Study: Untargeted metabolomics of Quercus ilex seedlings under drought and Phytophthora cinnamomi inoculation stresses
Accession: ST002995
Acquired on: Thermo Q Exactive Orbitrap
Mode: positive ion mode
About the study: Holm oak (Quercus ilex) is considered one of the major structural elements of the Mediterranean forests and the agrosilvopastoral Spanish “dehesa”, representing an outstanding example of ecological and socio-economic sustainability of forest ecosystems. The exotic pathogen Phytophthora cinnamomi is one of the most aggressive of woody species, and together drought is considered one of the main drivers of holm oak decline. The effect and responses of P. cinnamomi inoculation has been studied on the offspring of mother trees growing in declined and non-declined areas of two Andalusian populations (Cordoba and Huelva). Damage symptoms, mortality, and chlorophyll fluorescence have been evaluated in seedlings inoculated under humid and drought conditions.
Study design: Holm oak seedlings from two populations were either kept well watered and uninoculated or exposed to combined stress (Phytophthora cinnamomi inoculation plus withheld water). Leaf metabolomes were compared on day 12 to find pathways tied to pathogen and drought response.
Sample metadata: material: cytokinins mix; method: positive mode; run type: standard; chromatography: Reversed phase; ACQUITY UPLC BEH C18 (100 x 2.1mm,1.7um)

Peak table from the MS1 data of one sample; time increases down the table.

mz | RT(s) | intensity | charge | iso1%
294.8962 | 799 | 2.0e5 | - | -
282.9064 | 800 | 7.7e5 | - | -
430.8615 | 800 | 6.2e5 | - | -
218.9844 | 800 | 6.2e5 | - | -
290.9004 | 800 | 5.9e5 | - | -
178.9998 | 800 | 4.7e5 | - | -
348.8571 | 800 | 3.9e5 | - | -
128.9795 | 800 | 3.8e5 | - | -
175.9882 | 800 | 3.3e5 | - | -
416.8725 | 800 | 3.2e5 | - | -
252.9450 | 800 | 2.7e5 | - | -
350.9219 | 800 | 2.7e5 | - | -
303.9219 | 800 | 2.4e5 | - | -
146.9802 | 800 | 2.4e5 | - | -
160.9822 | 800 | 2.4e5 | - | -
355.8930 | 800 | 2.1e5 | - | -
130.9794 | 800 | 1.9e5 | - | -
220.1178 | 800 | 1.9e5 | - | -
452.8433 | 800 | 1.9e5 | - | -
449.8486 | 800 | 1.7e5 | - | -
229.0680 | 800 | 1.7e5 | - | -
157.9776 | 801 | 4.4e5 | - | -
148.0019 | 801 | 3.7e5 | - | -
128.0705 | 801 | 3.2e5 | - | -
345.9057 | 801 | 2.1e5 | - | -
397.8772 | 801 | 2.1e5 | - | -
133.9615 | 801 | 1.8e5 | - | -
326.9122 | 801 | 1.5e5 | - | -
180.0864 | 801 | 7.8e5 | - | -
198.0069 | 801 | 3.3e5 | - | -
251.9091 | 801 | 2.6e5 | - | -
250.9563 | 801 | 2.3e5 | - | -
196.0120 | 801 | 2.1e5 | - | -
191.1428 | 802 | 1.1e6 | 1 | 18
120.9945 | 802 | 5.6e5 | - | -
210.0970 | 802 | 3.5e5 | - | -
467.8077 | 802 | 3.5e5 | - | -
245.9787 | 802 | 3.4e5 | - | -
163.9832 | 802 | 3.0e5 | - | -
205.1222 | 802 | 2.3e5 | - | -
